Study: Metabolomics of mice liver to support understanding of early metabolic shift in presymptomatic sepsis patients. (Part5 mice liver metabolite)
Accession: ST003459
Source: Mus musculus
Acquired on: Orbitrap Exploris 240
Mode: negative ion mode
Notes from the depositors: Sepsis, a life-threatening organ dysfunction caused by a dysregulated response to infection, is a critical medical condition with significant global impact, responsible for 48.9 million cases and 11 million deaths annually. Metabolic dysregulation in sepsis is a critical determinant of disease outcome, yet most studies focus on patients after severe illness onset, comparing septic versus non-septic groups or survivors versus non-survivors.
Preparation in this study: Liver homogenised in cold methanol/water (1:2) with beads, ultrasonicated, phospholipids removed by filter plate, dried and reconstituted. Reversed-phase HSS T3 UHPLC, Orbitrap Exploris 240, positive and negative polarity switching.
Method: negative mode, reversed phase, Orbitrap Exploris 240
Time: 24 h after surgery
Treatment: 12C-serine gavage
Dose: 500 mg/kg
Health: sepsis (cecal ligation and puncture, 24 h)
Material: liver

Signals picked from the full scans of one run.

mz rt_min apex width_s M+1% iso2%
177.957 0.09 5.1e5 14 - -
125.873 0.11 9.1e5 9 - -
211.918 0.11 6.7e5 10 - -
167.928 0.11 3.4e5 10 - -
135.902 0.12 1.7e6 15 1 -
221.947 0.13 1.0e6 14 5 -
146.939 0.18 2.5e6 13 2 1
190.928 0.18 1.6e6 14 - -
102.949 0.18 8.4e5 12 3 -
336.859 0.18 6.8e5 9 8 18
98.907 0.18 3.9e5 8 - -
136.910 0.18 2.5e5 12 - -
231.932 0.19 7.0e5 55 - -
187.942 0.19 5.8e5 52 - -
656.715 0.19 2.9e5 10 28 13
348.859 0.19 2.7e5 45 - -
511.793 0.19 2.3e5 14 25 -
304.869 0.21 2.9e5 47 12 12
180.900 0.22 3.8e5 18 - -
326.830 0.22 2.4e5 10 - -
307.856 0.22 2.4e5 53 - -
132.868 0.24 1.6e6 21 - -
134.865 0.25 1.5e6 21 - -
136.863 0.25 5.0e5 21 - -
155.874 0.26 7.6e5 26 - -
157.872 0.26 5.0e5 26 - -
344.866 0.26 2.3e5 24 - -
198.936 0.34 9.1e5 53 - -
170.941 0.35 2.7e5 45 - -
135.902 0.36 1.5e6 6 - -
112.986 0.54 5.2e5 12 - -
199.899 0.56 2.4e5 50 - -
112.986 0.60 4.9e5 4 - -
112.986 0.76 5.7e5 9 - -
135.902 0.82 2.0e6 28 - -
125.873 0.83 1.4e6 28 3 -
112.986 0.83 6.0e5 7 - -
89.024 0.86 2.5e5 4 - -
137.899 0.87 6.5e5 61 - -
225.897 0.88 2.3e6 48 - -
215.869 0.88 1.8e6 36 - -
217.866 0.88 1.1e6 36 - -
127.870 0.88 9.7e5 36 3 -
227.894 0.88 7.5e5 47 - -
197.902 0.88 6.3e5 48 - -
207.837 0.88 5.0e5 33 - -
205.840 0.88 4.5e5 34 - -
102.949 0.92 3.1e5 5 - -
112.986 0.94 6.5e5 6 - -
89.024 0.94 2.5e5 15 - -
135.902 0.99 1.9e6 8 - -
174.956 1.01 1.4e7 3 3 1
146.961 1.01 3.1e6 3 2 -
158.979 1.01 2.9e6 3 12 15
235.926 1.01 2.7e6 60 4 2
145.931 1.01 2.5e6 62 - -
288.936 1.01 1.6e6 3 17 14
304.915 1.01 1.5e6 3 - -
130.984 1.01 1.1e6 3 12 15
207.931 1.01 1.1e6 56 4 2
272.959 1.01 8.4e5 3 26 23
418.894 1.01 4.6e5 3 22 19
320.886 1.01 4.3e5 3 4 11
434.871 1.01 4.3e5 3 11 11
114.989 1.01 3.9e5 3 - -
163.941 1.01 3.1e5 55 - -
178.949 1.01 2.8e5 3 - -
402.917 1.01 2.5e5 2 30 21
102.949 1.02 3.3e5 6 3 -
170.833 1.03 3.3e5 3 - -
168.836 1.03 2.5e5 3 - -
136.872 1.03 2.5e5 3 - -
68.996 1.06 5.4e5 23 - -
178.880 1.07 8.0e5 2 - -
112.986 1.08 1.4e7 3 2 -
128.960 1.08 3.5e6 3 - -
264.934 1.08 2.2e6 3 - -
248.960 1.08 2.1e6 3 - -
164.957 1.08 2.0e6 3 - -
180.973 1.08 1.4e6 3 - -
121.913 1.08 3.3e5 2 - -
96.970 1.09 7.6e6 4 - -
78.959 1.09 1.7e6 6 - -
259.022 1.10 5.1e5 5 - -
140.012 1.10 2.6e5 3 - -
116.929 1.10 2.4e5 12 - -
181.966 1.12 4.0e5 2 - -
161.843 1.12 3.5e5 2 - -
171.006 1.12 3.2e5 3 - -
197.808 1.13 8.0e7 3 2 46
195.811 1.13 6.4e7 3 2 1
201.802 1.13 7.1e6 3 - -
193.816 1.13 3.9e6 3 - -
207.837 1.13 2.0e6 3 - -
205.840 1.13 2.0e6 3 - -
202.079 1.13 1.4e6 4 15 -
132.030 1.13 1.1e6 3 - -
163.847 1.13 8.3e5 3 - -
104.035 1.13 7.8e5 3 - -
209.834 1.13 7.4e5 3 - -
161.850 1.13 6.7e5 3 - -
203.799 1.13 6.7e5 3 - -
271.004 1.13 5.7e5 2 - -
286.978 1.13 3.3e5 3 - -
96.960 1.13 3.3e5 5 - -
165.844 1.13 2.4e5 3 - -
124.007 1.14 1.7e7 3 2 4
110.985 1.14 1.8e6 3 - -
154.062 1.14 9.4e5 3 - -
249.022 1.14 9.2e5 3 - -
125.873 1.14 5.3e5 6 - -
178.815 1.14 5.1e5 2 - -
127.870 1.14 4.2e5 4 - -
300.049 1.14 4.2e5 3 - -
132.868 1.15 2.0e6 7 - -
134.865 1.15 1.7e6 7 - -
271.827 1.15 1.3e6 2 - -
273.824 1.15 1.2e6 3 - -
235.850 1.15 1.1e6 3 - -
237.847 1.15 7.5e5 2 - -
168.043 1.15 7.0e5 3 - -
136.863 1.15 6.0e5 7 - -
228.064 1.15 6.0e5 3 - -
191.020 1.15 4.9e5 5 - -
257.819 1.15 4.8e5 3 - -
255.822 1.15 4.1e5 3 - -
215.869 1.15 4.0e5 5 - -
193.035 1.15 3.1e5 5 - -
147.030 1.15 2.6e5 4 - -
160.842 1.16 1.3e7 5 - -
162.839 1.16 1.2e7 5 2 34
231.932 1.16 1.0e7 6 - -
187.942 1.16 7.8e6 6 - -
232.931 1.16 1.1e6 6 15 3
188.941 1.16 7.8e5 6 15 -
158.847 1.16 7.2e5 5 - -
229.937 1.16 5.2e5 6 - -
157.931 1.16 4.8e5 6 - -
166.833 1.16 4.3e5 5 - -
185.947 1.16 3.7e5 6 - -
229.012 1.16 3.6e5 3 - -
143.952 1.16 3.4e5 6 - -
102.949 1.16 2.8e5 15 - -
233.930 1.16 2.7e5 6 11 -
170.833 1.17 3.2e5 7 - -
195.051 1.18 1.3e7 3 7 1
145.062 1.18 2.7e6 3 5 -
324.094 1.18 8.1e5 3 13 -
68.996 1.18 5.6e5 4 - -
189.858 1.18 4.5e5 3 - -
177.040 1.18 2.6e5 3 - -
118.051 1.19 7.3e5 3 - -
89.024 1.19 5.3e5 5 - -
242.916 1.19 3.0e5 2 - -
165.040 1.21 4.5e6 3 6 -
124.991 1.21 5.2e5 3 - -
151.077 1.21 4.1e5 3 - -
245.043 1.21 2.9e5 3 - -
175.942 1.21 2.6e5 7 - -
235.942 1.21 2.5e5 3 - -
215.033 1.22 5.5e6 3 7 34
146.046 1.22 4.8e6 3 5 -
179.056 1.22 1.6e6 3 7 -
367.105 1.22 1.5e6 3 13 -
353.090 1.22 1.1e6 3 - -
89.024 1.22 9.4e5 3 3 -
293.049 1.22 4.0e5 6 10 -
128.035 1.22 4.0e5 3 - -
366.109 1.22 3.6e5 2 - -
119.035 1.22 2.9e5 4 - -
71.014 1.22 2.8e5 3 - -
225.062 1.22 2.8e5 3 11 -
126.905 1.24 2.8e6 3 - -
226.801 1.24 6.3e5 3 - -
339.898 1.25 1.3e6 3 8 100
224.804 1.25 8.5e5 3 - -
343.891 1.25 4.1e5 3 - -
255.822 1.25 2.5e5 3 - -
257.819 1.25 2.5e5 3 - -
127.870 1.25 2.5e5 2 - -
301.926 1.25 2.4e5 3 - -
303.921 1.26 4.3e6 3 8 62
195.811 1.26 1.0e6 6 - -
267.944 1.26 8.9e5 4 7 32
199.805 1.26 6.1e5 6 - -
275.926 1.26 5.0e5 3 - -
135.902 1.26 4.6e5 2 - -
307.915 1.26 4.2e5 3 8 -
277.923 1.26 3.1e5 3 - -
239.949 1.26 2.6e5 3 - -
155.874 1.28 8.1e5 4 - -
157.872 1.28 5.8e5 4 - -
197.808 1.29 1.2e6 6 - -
205.840 1.29 9.2e5 5 2 99
89.024 1.29 4.0e5 3 - -
161.850 1.29 3.5e5 5 - -
163.847 1.29 3.5e5 5 - -
209.834 1.29 3.1e5 5 - -
125.873 1.30 9.5e5 3 - -
135.902 1.30 5.7e5 3 - -
